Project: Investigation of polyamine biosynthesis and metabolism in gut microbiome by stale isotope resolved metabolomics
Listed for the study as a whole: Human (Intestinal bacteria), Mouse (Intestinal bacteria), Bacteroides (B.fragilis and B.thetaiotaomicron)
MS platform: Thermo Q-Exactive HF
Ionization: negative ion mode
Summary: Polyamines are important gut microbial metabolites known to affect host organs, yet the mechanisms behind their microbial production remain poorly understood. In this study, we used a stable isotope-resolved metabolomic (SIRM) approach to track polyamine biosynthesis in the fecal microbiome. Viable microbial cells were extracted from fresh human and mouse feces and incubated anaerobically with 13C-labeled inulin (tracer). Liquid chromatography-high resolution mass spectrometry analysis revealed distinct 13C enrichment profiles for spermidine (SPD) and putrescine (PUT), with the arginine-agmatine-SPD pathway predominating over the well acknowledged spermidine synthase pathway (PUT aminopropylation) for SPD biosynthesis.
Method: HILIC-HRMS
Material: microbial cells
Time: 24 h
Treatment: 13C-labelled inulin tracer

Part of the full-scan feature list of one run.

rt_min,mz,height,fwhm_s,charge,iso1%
11.55,182.9943,7.1e5,4,-,-
11.55,121.0270,5.1e5,6,-,-
11.58,96.9673,1.9e7,2,-,-
11.58,61.9862,3.0e6,2,-,-
11.58,78.9568,2.2e6,2,-,-
11.58,61.9944,1.3e6,1,-,-
11.58,88.9857,8.1e5,2,-,-
11.58,84.0068,7.2e5,2,-,-
11.58,59.0118,5.6e5,1,-,-
11.61,91.0197,4.5e6,2,1,2
11.61,78.9568,3.0e6,2,-,-
11.61,68.9935,1.5e6,4,-,-
11.61,65.0124,1.4e6,2,1,4
11.61,101.0584,1.3e6,3,-,-
11.61,84.0068,7.7e5,2,1,5
11.61,88.9857,7.6e5,2,-,-
11.64,61.9946,7.3e5,1,-,-
11.65,101.0584,2.2e6,4,-,-
11.65,65.0124,1.2e6,2,-,-
11.65,213.0049,7.0e5,4,-,-
11.65,135.0378,5.7e5,2,-,-
11.65,59.0118,5.0e5,1,-,-
11.66,78.9568,2.0e6,3,-,-
11.66,87.0428,5.2e5,4,-,-
11.67,91.0198,1.9e6,1,-,-
11.67,61.9864,4.9e5,3,-,-
11.68,115.0740,1.1e6,1,1,9
11.69,101.0584,2.4e6,2,-,-
11.69,91.0197,3.8e6,2,-,-
11.69,65.0124,2.4e6,2,-,-
11.69,178.0435,1.7e6,12,1,6
11.69,68.9936,1.6e6,2,-,-
11.69,165.0383,1.2e6,4,-,-
11.69,175.0334,1.2e6,12,1,11
11.69,209.9970,1.1e6,4,-,-
11.69,59.0118,9.4e5,2,1,5
11.69,171.1364,8.1e5,4,1,12
11.69,87.0428,6.9e5,1,1,3
11.69,121.0271,5.9e5,7,-,-
11.69,143.1052,5.7e5,2,-,-
11.69,94.9783,5.0e5,2,-,-
11.72,101.0584,1.6e6,5,-,-
11.72,68.9935,1.1e6,1,-,-
11.72,87.0428,5.4e5,2,-,-
11.72,132.0277,5.1e5,2,-,-
11.72,61.9946,6.9e5,1,-,-
11.74,135.0378,7.0e5,5,1,6
11.74,78.9568,1.1e6,1,-,-
11.75,62.9952,8.8e5,2,-,-
11.75,132.0278,6.6e5,3,-,-
11.75,177.0402,6.4e5,12,-,-
11.75,121.0271,4.8e5,2,-,-
11.77,96.9673,1.3e7,3,-,-
11.77,68.9936,1.1e6,4,-,-
11.77,87.0428,5.1e5,2,-,-
11.80,78.9568,1.5e6,4,-,-
11.80,368.0558,9.2e5,3,-,-
11.80,132.0277,5.6e5,3,-,-
11.80,143.1052,4.5e5,11,-,-
11.81,68.9936,1.1e6,2,-,-
11.81,62.9952,9.3e5,2,-,-
11.81,59.0118,5.8e5,2,-,-
11.81,93.0322,4.9e5,4,-,-
11.81,65.0124,1.7e6,2,-,-
11.82,78.9568,1.3e6,2,-,-
11.84,96.9672,1.7e7,3,-,-
11.84,61.9862,2.6e6,4,-,-
11.84,101.0584,2.4e6,4,-,-
11.84,65.0124,1.6e6,1,1,5
11.84,68.9936,1.5e6,1,-,-
11.84,88.9857,8.7e5,4,-,-
11.84,84.0068,7.7e5,4,-,-
11.84,93.0322,7.5e5,1,-,-
11.84,87.0428,6.8e5,4,-,-
11.84,59.0118,6.8e5,2,-,-
11.84,94.9783,5.2e5,5,-,-
11.87,115.0740,1.3e6,5,-,-
11.87,319.1028,1.3e6,3,1,12
11.87,165.0383,1.1e6,7,-,-
11.87,317.0961,8.9e5,3,1,19
11.87,257.9545,4.9e5,2,-,-
11.88,398.0119,1.6e6,3,-,-
11.89,96.9672,1.6e7,3,-,-
11.89,91.0197,4.2e6,3,-,-
11.89,65.0124,1.9e6,2,-,-
11.89,78.9568,1.8e6,2,-,-
11.89,68.9936,1.5e6,3,-,-
11.89,88.9857,9.2e5,3,-,-
11.89,84.0068,6.8e5,3,-,-
11.89,59.0118,5.9e5,2,-,-
11.90,115.0740,1.2e6,2,-,-
11.90,61.9946,8.6e5,2,-,-
11.93,96.9672,8.2e6,4,-,-
11.94,91.0197,2.0e6,3,-,-
11.94,78.9568,1.2e6,3,-,-
11.94,87.0428,4.8e5,3,-,-
11.94,275.0861,1.3e6,5,1,11
11.94,68.9936,1.1e6,3,-,-
11.94,259.0199,9.7e5,4,-,-
11.94,121.0271,5.9e5,6,-,-
